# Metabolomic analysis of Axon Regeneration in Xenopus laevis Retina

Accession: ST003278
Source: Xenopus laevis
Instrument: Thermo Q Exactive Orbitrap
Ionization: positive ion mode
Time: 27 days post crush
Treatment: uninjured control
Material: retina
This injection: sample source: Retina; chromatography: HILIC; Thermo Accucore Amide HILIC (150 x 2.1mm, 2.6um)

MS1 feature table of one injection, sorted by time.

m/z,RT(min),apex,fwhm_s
437.2351,0.97,6.9e5,4
489.3390,0.97,6.9e5,5
270.3150,0.97,6.9e5,4
505.3127,0.97,6.9e5,5
489.3181,0.97,6.8e5,5
658.5087,0.97,6.8e5,6
269.1102,0.97,6.7e5,4
719.3524,0.97,6.7e5,5
172.9797,0.97,6.7e5,8
313.0821,0.97,6.6e5,5
116.1436,0.97,6.6e5,8
126.1278,0.97,6.5e5,8
202.1801,0.97,6.4e5,8
203.0636,0.97,6.4e5,3
144.1383,0.97,6.4e5,8
367.1039,0.97,6.4e5,12
408.3675,0.97,6.3e5,6
581.3651,0.97,6.3e5,4
742.4493,0.97,6.3e5,4
208.1177,0.97,6.3e5,6
571.3001,0.97,6.3e5,4
466.4095,0.97,6.2e5,5
130.1591,0.97,6.2e5,4
181.0559,0.97,6.1e5,3
155.1542,0.97,6.1e5,5
69.0454,0.97,6.1e5,4
272.2944,0.97,6.1e5,4
174.1488,0.97,6.0e5,9
312.3620,0.97,6.0e5,4
417.2606,0.97,6.0e5,5
182.1903,0.97,6.0e5,4
122.0966,0.97,6.0e5,8
200.2008,0.97,5.9e5,7
625.3913,0.97,5.9e5,4
214.2163,0.97,5.9e5,5
221.1105,0.97,5.9e5,4
213.1382,0.97,5.8e5,3
615.3260,0.97,5.8e5,5
188.1644,0.97,5.8e5,9
387.0865,0.97,5.8e5,4
240.1802,0.97,5.8e5,6
575.4121,0.97,5.8e5,5
117.1025,0.97,5.7e5,9
497.2351,0.97,5.7e5,4
129.1387,0.97,5.6e5,5
540.4461,0.97,5.5e5,5
82.0531,0.97,5.5e5,4
564.3579,0.97,5.4e5,6
499.2215,0.97,5.4e5,6
141.1021,0.97,5.4e5,8
607.3810,0.97,5.4e5,3
97.0765,0.97,5.3e5,6
277.0773,0.97,5.3e5,5
434.2660,0.97,5.2e5,5
310.0255,0.97,5.2e5,6
445.2920,0.97,5.1e5,6
328.2323,0.97,5.0e5,5
452.3209,0.97,5.0e5,6
547.3806,0.97,5.0e5,5
721.5053,0.97,5.0e5,6
71.0821,0.97,4.9e5,4
415.2816,0.97,4.9e5,6
465.2607,0.97,4.9e5,7
635.4121,0.97,4.9e5,4
577.3703,0.97,4.8e5,4
415.2107,0.97,4.8e5,4
644.4931,0.97,4.8e5,13
215.1251,0.97,4.8e5,6
352.2324,0.97,4.7e5,4
240.9667,0.97,4.7e5,7
549.3391,0.97,4.7e5,4
603.3213,0.97,4.7e5,7
297.1052,0.97,4.6e5,4
181.1333,0.97,4.5e5,9
355.2813,0.97,4.5e5,8
242.2474,0.97,4.5e5,5
150.1277,0.97,4.5e5,9
786.4747,0.97,4.4e5,4
763.3788,0.97,4.4e5,9
148.0967,0.97,4.4e5,6
193.1812,0.97,4.3e5,9
510.4356,0.97,4.3e5,4
729.4175,0.97,4.3e5,7
405.2606,0.97,4.3e5,6
296.2427,0.97,4.3e5,7
322.2946,0.97,4.3e5,6
439.2215,0.97,4.2e5,4
752.5143,0.97,4.2e5,4
495.0897,0.97,4.2e5,5
230.2476,0.97,4.1e5,5
400.3051,0.97,4.1e5,6
444.3076,0.97,4.0e5,12
533.3651,0.97,4.0e5,9
387.2500,0.97,4.0e5,7
294.2789,0.97,3.9e5,9
405.0526,0.97,3.8e5,5
561.3963,0.97,3.8e5,5
659.3527,0.97,3.8e5,6
477.3428,0.97,3.8e5,6
334.2865,0.97,3.7e5,5
313.1980,0.97,3.6e5,7
481.2608,0.97,3.6e5,5
608.3838,0.97,3.5e5,6
457.2763,0.97,3.5e5,4
420.3311,0.97,3.4e5,6
425.2864,0.97,3.4e5,6
289.1407,0.97,3.4e5,9
265.0789,0.97,3.4e5,5
580.3308,0.97,3.4e5,6
267.1487,0.97,3.3e5,5
621.3964,0.97,3.3e5,4
115.1231,0.97,3.2e5,6
633.2968,0.97,3.2e5,6
317.1314,0.97,3.2e5,6
541.2613,0.97,3.2e5,6
195.1490,0.97,3.1e5,14
703.3783,0.97,3.1e5,5
584.4717,0.97,3.0e5,6
280.1904,0.97,3.0e5,5
350.3258,0.99,6.8e5,10
630.4775,0.99,4.9e5,12
336.3101,0.99,3.6e5,6
554.4615,0.99,1.1e5,7
680.4787,1.01,1.0e6,12
205.0734,1.01,4.7e5,5
342.1010,1.01,4.4e5,6
479.3580,1.01,3.9e5,6
461.3473,1.01,3.4e5,6
659.5814,1.01,2.4e5,6
496.3832,1.01,1.6e5,12
946.7750,1.01,1.5e5,10
378.3569,1.01,1.2e5,9
524.4144,1.01,1.2e5,7
527.3105,1.01,1.1e5,5
540.4093,1.01,1.1e5,6
416.2844,1.02,1.5e5,9
617.4653,1.02,1.2e5,8
604.3246,1.02,9.7e4,8
100.1125,1.08,1.4e6,5
324.1505,1.08,1.3e6,13
240.1801,1.08,9.9e5,4
195.1225,1.08,9.8e5,4
102.1280,1.08,9.7e5,5
97.0400,1.08,8.9e5,5
69.0454,1.08,7.0e5,6
308.2425,1.08,6.0e5,5
182.1901,1.08,5.5e5,4
196.2057,1.08,5.3e5,5
138.0660,1.08,5.1e5,5
616.4620,1.08,4.2e5,13
702.5348,1.08,4.1e5,8
130.1590,1.08,3.9e5,5
106.0865,1.08,3.7e5,8
90.0918,1.08,3.6e5,12
222.1695,1.08,3.3e5,6
411.1611,1.08,3.1e5,9
308.2789,1.08,2.8e5,5
231.1269,1.08,2.7e5,4
688.5192,1.08,2.7e5,13
326.2531,1.08,2.7e5,6
587.4545,1.08,2.6e5,12
430.3750,1.08,2.6e5,10
547.2788,1.08,2.6e5,5
460.2532,1.08,2.4e5,6
122.0812,1.08,2.2e5,8
659.5122,1.08,2.2e5,13
698.5335,1.08,2.2e5,13
573.4390,1.08,2.1e5,12
660.4879,1.08,2.0e5,9
480.2890,1.08,2.0e5,12
795.5206,1.08,1.9e5,8
224.1852,1.08,1.8e5,8
250.2008,1.08,1.8e5,12
628.4982,1.08,1.8e5,14
709.4916,1.08,1.7e5,13
645.4967,1.08,1.7e5,8
351.3290,1.08,1.7e5,6
281.0997,1.08,1.6e5,7
718.5301,1.08,1.6e5,10
301.1165,1.08,1.6e5,6
298.1854,1.08,1.6e5,18
432.2482,1.08,1.6e5,8
732.5455,1.08,1.5e5,9
594.2621,1.08,1.5e5,7
700.4189,1.08,1.5e5,13
526.3939,1.08,1.4e5,8
452.3572,1.08,1.4e5,6
672.5243,1.08,1.4e5,6
269.2147,1.08,1.4e5,5
521.3350,1.08,1.3e5,13
743.4522,1.08,1.3e5,13
481.1488,1.08,1.3e5,13
497.4231,1.08,1.2e5,8
546.3987,1.08,1.2e5,6
570.4197,1.08,1.2e5,6
565.3611,1.08,1.1e5,9
273.1668,1.11,9.5e5,6
132.1019,1.11,9.4e5,6
87.0920,1.11,7.2e5,4
462.3487,1.11,6.8e5,4
